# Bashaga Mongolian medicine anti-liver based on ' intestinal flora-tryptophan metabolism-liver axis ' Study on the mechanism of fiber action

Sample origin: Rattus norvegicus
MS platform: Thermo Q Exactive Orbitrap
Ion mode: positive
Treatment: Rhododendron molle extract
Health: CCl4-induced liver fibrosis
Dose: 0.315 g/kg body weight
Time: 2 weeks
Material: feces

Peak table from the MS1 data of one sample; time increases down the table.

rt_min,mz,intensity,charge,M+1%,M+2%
10.24,417.2434,6.4e5,2,61,-
10.24,495.3434,5.8e5,-,-,-
10.24,191.1792,5.6e5,-,-,-
10.24,793.9992,5.4e5,2,63,-
10.24,423.2892,5.3e5,-,-,-
10.24,151.1117,5.2e5,-,-,-
10.24,611.4632,4.9e5,-,-,-
10.24,483.3447,4.4e5,-,-,-
10.24,172.9564,3.5e5,-,-,-
10.28,285.2786,1.5e6,-,-,-
10.28,917.0734,6.7e5,2,95,-
10.28,835.5478,5.9e5,-,-,-
10.28,939.0858,5.9e5,2,92,-
10.28,660.1024,5.8e5,-,-,-
10.28,958.6215,5.6e5,2,107,-
10.28,771.9872,5.5e5,2,51,-
10.28,725.4833,4.9e5,2,111,-
10.28,838.0253,4.9e5,-,-,-
10.28,559.3962,4.8e5,-,-,-
10.28,920.0523,4.4e5,-,-,-
10.28,629.4375,4.3e5,-,-,-
10.28,727.9613,3.8e5,2,77,-
10.28,961.6006,3.3e5,-,-,-
10.28,691.1041,2.8e5,-,-,-
10.31,267.2681,2.1e6,-,-,-
10.31,245.2261,2.0e6,-,-,-
10.31,331.2239,1.9e6,-,-,-
10.31,870.5694,1.8e6,2,83,-
10.31,892.5826,1.7e6,2,105,-
10.31,914.5965,1.3e6,2,71,-
10.31,431.3882,1.3e6,-,-,-
10.31,895.0597,1.2e6,2,98,-
10.31,165.0910,1.2e6,-,-,-
10.31,223.9883,1.2e6,-,-,-
10.31,647.4125,1.2e6,-,-,-
10.31,110.5218,1.1e6,-,-,-
10.31,775.5581,9.4e5,-,-,-
10.31,369.2973,7.9e5,-,-,-
10.31,852.0375,7.6e5,-,-,-
10.31,936.6088,7.3e5,2,114,-
10.31,769.5090,7.3e5,2,67,-
10.31,747.4961,7.1e5,2,55,-
10.31,813.5358,6.6e5,2,89,-
10.31,632.0682,6.2e5,-,-,-
10.31,645.4266,5.9e5,-,-,-
10.31,284.9106,5.7e5,-,-,-
10.31,354.3000,5.5e5,-,-,-
10.31,703.4710,5.0e5,-,-,-
10.31,517.3520,4.7e5,-,-,-
10.31,981.1368,4.6e5,-,-,-
10.31,816.0135,4.5e5,-,-,-
10.31,153.9933,4.3e5,-,-,-
10.31,897.5378,4.2e5,2,138,-
10.31,646.7442,3.9e5,3,116,-
10.31,749.9740,3.8e5,2,86,-
10.31,145.9805,3.7e5,-,-,-
10.31,627.4215,3.0e5,-,-,-
10.35,397.3827,2.1e6,1,29,-
10.35,427.3029,2.1e6,-,-,-
10.35,277.2160,1.5e6,-,-,-
10.35,873.0467,1.4e6,2,100,-
10.35,200.2271,1.3e6,-,-,-
10.35,875.5237,6.4e5,2,84,-
10.35,617.3945,5.1e5,3,125,-
10.35,326.1961,2.2e5,-,-,-
10.38,394.3162,2.6e6,1,26,-
10.38,443.3142,2.3e6,-,-,-
10.38,385.3463,1.7e6,-,-,-
10.38,399.2716,1.6e6,-,-,-
10.38,441.2999,1.4e6,-,-,-
10.38,851.0338,1.3e6,2,104,-
10.38,367.1887,1.2e6,-,-,-
10.38,191.1065,1.0e6,-,-,-
10.38,109.5220,9.8e5,-,-,-
10.38,425.3048,8.5e5,-,-,-
10.38,132.0353,8.2e5,-,-,-
10.38,142.9912,3.2e5,-,-,-
10.38,388.2223,2.9e5,-,-,-
10.42,156.9907,2.5e6,-,-,-
10.42,367.2816,2.3e6,-,-,-
10.42,826.5432,2.2e6,2,82,-
10.42,111.5193,1.2e6,-,-,-
10.42,831.4975,1.0e6,-,-,-
10.42,479.2765,1.0e6,-,-,-
10.42,165.9829,9.9e5,-,-,-
10.42,446.2640,7.3e5,2,49,-
10.42,809.4856,7.1e5,-,-,-
10.42,632.4032,6.7e5,-,-,-
10.42,787.9743,6.6e5,-,-,-
10.42,853.5111,6.4e5,2,108,-
10.42,110.5190,5.5e5,-,-,-
10.42,872.0749,5.5e5,-,-,-
10.42,630.4179,5.2e5,3,101,-
10.42,777.5735,2.9e5,-,-,-
10.42,181.9882,2.9e5,-,-,-
10.42,111.0164,2.8e5,-,-,-
10.42,507.2313,2.6e5,-,-,-
10.42,100.0128,2.6e5,-,-,-
10.45,455.3494,2.5e6,-,-,-
10.45,415.3567,2.3e6,-,-,-
10.45,848.5562,2.0e6,2,88,-
10.45,760.5044,1.9e6,2,84,-
10.45,807.0077,1.8e6,2,88,-
10.45,829.0208,1.5e6,2,113,-
10.45,453.3339,1.2e6,-,-,-
10.45,763.4832,1.1e6,2,60,-
10.45,173.1285,1.1e6,-,-,-
10.45,158.9861,9.8e5,-,-,-
10.45,324.2894,9.5e5,-,-,-
10.45,402.3000,7.1e5,-,-,-
10.45,142.9836,4.7e5,-,-,-
10.45,111.9846,4.5e5,-,-,-
10.45,852.5387,4.4e5,-,-,-
10.45,340.2846,4.3e5,-,-,-
10.45,615.7420,3.9e5,-,-,-
10.45,178.9907,3.6e5,-,-,-
10.45,618.0615,3.2e5,-,-,-
10.45,143.9588,3.2e5,-,-,-
10.45,345.2036,3.1e5,-,-,-
10.45,282.9103,2.9e5,-,-,-
10.45,243.0022,2.4e5,-,-,-
10.45,162.9069,2.4e5,-,-,-
10.49,207.0174,2.5e6,-,-,-
10.49,113.0170,2.5e6,-,-,-
10.49,380.3156,1.8e6,-,-,-
10.49,143.9809,1.6e6,-,-,-
10.49,355.2451,1.3e6,-,-,-
10.49,358.2744,1.1e6,-,-,-
10.49,350.2898,9.5e5,-,-,-
10.49,196.0169,9.5e5,-,-,-
10.49,152.9949,8.3e5,-,-,-
10.49,115.9644,6.9e5,-,-,-
10.49,121.0235,6.0e5,-,-,-
10.49,153.0109,5.1e5,-,-,-
10.49,108.5179,4.6e5,-,-,-
10.49,172.9563,3.6e5,-,-,-
10.49,602.7184,3.6e5,-,-,-
10.49,100.9570,3.3e5,-,-,-
10.49,188.9786,3.3e5,-,-,-
10.49,702.2123,3.2e5,-,-,-
10.49,117.9598,3.0e5,-,-,-
10.53,451.3179,2.5e6,1,27,-
10.53,804.5298,2.5e6,2,72,-
10.53,186.9810,1.9e6,-,-,-
10.53,784.9944,1.7e6,2,75,-
10.53,738.4908,1.6e6,2,88,-
10.53,120.0257,1.4e6,-,-,-
10.53,465.3339,1.3e6,-,-,-
10.53,447.3559,1.3e6,-,-,-
10.53,209.0129,1.1e6,-,-,-
10.53,809.9863,8.3e5,-,-,-
10.53,201.9757,8.2e5,-,-,-
10.53,368.3157,7.9e5,-,-,-
10.53,787.4726,7.6e5,1,29,-
10.53,831.9997,7.6e5,-,-,-
10.53,226.0119,7.6e5,-,-,-
10.53,395.3304,6.0e5,-,-,-
10.53,413.3770,5.8e5,-,-,-
10.53,185.0075,3.8e5,-,-,-
10.53,810.4885,3.5e5,-,-,-
10.53,433.3404,3.3e5,-,-,-
10.53,443.8072,2.8e5,-,-,-
10.56,520.4082,2.8e6,-,-,-
10.56,782.5171,2.1e6,2,81,-
10.56,329.2472,1.9e6,-,-,-
10.56,429.3361,1.8e6,1,27,-
10.56,716.4775,1.3e6,2,76,-
10.56,100.5104,1.2e6,-,-,-
10.56,740.9684,1.2e6,2,84,-
10.56,443.3518,1.1e6,1,43,-
10.56,470.3350,9.0e5,-,-,-
10.56,383.3670,8.5e5,-,-,-
10.56,431.3521,8.3e5,-,-,-
10.56,471.3442,7.0e5,-,-,-
10.56,114.0168,6.4e5,-,-,-
10.56,165.9909,4.9e5,-,-,-
10.56,133.5301,4.7e5,-,-,-
10.56,483.3447,3.1e5,-,-,-
10.56,180.9897,3.0e5,-,-,-
10.56,409.3821,2.9e5,-,-,-
10.56,109.5156,2.6e5,-,-,-
10.60,440.2894,2.3e6,-,-,-
10.60,393.2993,2.2e6,-,-,-
10.60,762.9816,1.4e6,1,47,-
10.60,718.9555,9.5e5,2,96,-
10.60,696.9429,7.5e5,2,54,-
10.60,694.4640,7.5e5,2,78,-
10.60,672.4515,6.8e5,-,-,-
10.60,765.4593,6.5e5,2,86,-
10.60,699.4197,4.0e5,-,-,-
10.60,665.5214,3.4e5,-,-,-
10.60,309.2786,3.1e5,-,-,-
10.60,286.9060,2.3e5,-,-,-
10.63,540.5346,1.6e6,1,40,-
10.63,163.9905,1.1e6,-,-,-
10.63,128.9508,5.8e5,-,-,-
10.63,130.5334,4.2e5,-,-,-
10.63,140.9855,3.7e5,-,-,-
10.63,133.0329,3.4e5,-,-,-
10.63,185.9889,2.7e5,-,-,-
